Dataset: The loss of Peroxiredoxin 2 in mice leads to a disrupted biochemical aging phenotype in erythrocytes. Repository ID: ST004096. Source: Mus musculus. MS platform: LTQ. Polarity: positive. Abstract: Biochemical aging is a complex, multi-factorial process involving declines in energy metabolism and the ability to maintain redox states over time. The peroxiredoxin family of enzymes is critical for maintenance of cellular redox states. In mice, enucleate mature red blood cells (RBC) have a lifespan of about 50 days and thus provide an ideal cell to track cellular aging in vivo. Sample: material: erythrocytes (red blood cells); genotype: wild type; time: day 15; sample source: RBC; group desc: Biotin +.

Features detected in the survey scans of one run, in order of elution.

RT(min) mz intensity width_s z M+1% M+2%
5.29 131.2 2.4e4 7 - - -
5.29 872.8 2.2e4 4 - - -
5.29 816.6 2.1e4 3 - - -
5.29 485.3 2.1e4 9 - - -
5.29 104.2 2.0e4 4 - - -
5.29 625.1 1.9e4 6 - - -
5.29 693.7 1.9e4 2 - - -
5.29 491.3 1.8e4 5 - - -
5.29 510.2 1.6e4 4 - - -
5.29 866.2 1.6e4 9 - - -
5.29 621.4 1.5e4 5 - - -
5.29 813.1 1.5e4 5 - - -
5.29 116.2 1.3e4 3 - - -
5.29 581.3 1.2e4 4 - - -
5.29 712.7 6.6e4 3 - - -
5.29 857.8 4.8e4 4 - - -
5.29 855.7 4.6e4 5 - - -
5.29 851.6 4.3e4 7 - - -
5.29 715.0 3.8e4 2 - - -
5.29 299.2 3.5e4 9 - - -
5.29 294.2 3.4e4 7 - - -
5.29 409.0 3.2e4 6 - - -
5.29 874.6 2.5e4 3 1 77 -
5.29 334.2 2.4e4 12 - - -
5.29 796.7 2.4e4 5 - - -
5.29 511.3 1.7e4 5 - - -
5.29 614.6 1.5e4 4 - - -
5.29 878.5 1.2e4 4 - - -
5.30 296.2 5.3e4 6 - - -
5.30 719.8 5.2e4 3 1 45 -
5.30 862.1 4.5e4 5 - - -
5.30 695.0 3.8e4 3 - - -
5.30 136.2 3.1e4 21 - - -
5.30 429.4 2.9e4 2 - - -
5.30 698.2 2.7e4 6 - - -
5.30 704.6 2.6e4 5 - - -
5.30 190.2 2.5e4 4 - - -
5.30 721.8 2.3e4 5 - - -
5.30 499.2 2.2e4 3 - - -
5.30 658.1 2.0e4 4 - - -
5.30 531.3 1.9e4 5 - - -
5.30 550.3 1.9e4 5 - - -
5.30 553.4 1.9e4 8 - - -
5.30 689.4 1.7e4 6 - - -
5.30 566.3 1.7e4 4 - - -
5.30 530.3 1.6e4 6 - - -
5.30 760.4 1.4e4 4 - - -
5.30 608.4 3.4e4 3 - - -
5.30 519.5 3.0e4 4 - - -
5.30 582.5 2.9e4 3 - - -
5.30 724.2 2.6e4 3 1 65 -
5.30 674.6 2.3e4 3 - - -
5.30 711.2 2.1e4 4 - - -
5.30 868.3 2.0e4 5 - - -
5.30 616.3 1.9e4 7 - - -
5.30 681.2 1.6e4 4 - - -
5.30 526.1 1.6e4 5 - - -
5.31 415.4 7.1e4 2 - - -
5.31 730.2 5.3e4 1 - - -
5.31 838.8 4.6e4 5 - - -
5.31 315.3 3.5e4 8 - - -
5.31 414.1 3.0e4 4 - - -
5.31 430.1 2.6e4 7 - - -
5.31 590.0 2.4e4 4 - - -
5.31 753.3 2.3e4 2 - - -
5.31 747.6 2.1e4 3 - - -
5.31 598.8 1.6e4 3 - - -
5.31 536.4 1.5e4 4 - - -
5.31 513.4 1.5e4 5 - - -
5.31 577.9 1.5e4 4 - - -
5.31 664.6 1.4e4 5 - - -
5.31 618.3 1.4e4 3 - - -
5.31 194.1 1.3e4 2 - - -
5.31 563.2 1.2e4 3 - - -
5.31 540.2 1.1e4 2 - - -
5.32 256.3 7.2e4 2 - - -
5.32 306.1 5.6e4 2 - - -
5.32 171.2 4.0e4 30 - - -
5.32 729.5 3.0e4 4 - - -
5.32 702.4 3.0e4 4 1 59 -
5.32 350.2 2.9e4 4 - - -
5.32 630.5 2.8e4 3 - - -
5.32 696.8 2.6e4 9 - - -
5.32 828.7 2.4e4 3 - - -
5.32 277.2 2.4e4 2 - - -
5.32 482.2 2.3e4 7 - - -
5.32 673.1 2.2e4 3 - - -
5.32 844.4 2.1e4 6 - - -
5.32 574.3 2.1e4 9 - - -
5.32 666.0 2.1e4 3 - - -
5.32 134.2 1.7e4 11 - - -
5.32 554.1 1.5e4 6 - - -
5.32 497.1 1.5e4 2 - - -
5.32 517.4 1.4e4 3 - - -
5.32 143.2 1.4e4 3 - - -
5.32 248.2 1.4e4 3 - - -
5.33 727.5 6.5e4 2 - - -
5.33 244.1 5.6e4 5 - - -
5.33 378.2 4.9e4 4 - - -
5.33 739.6 3.2e4 3 - - -
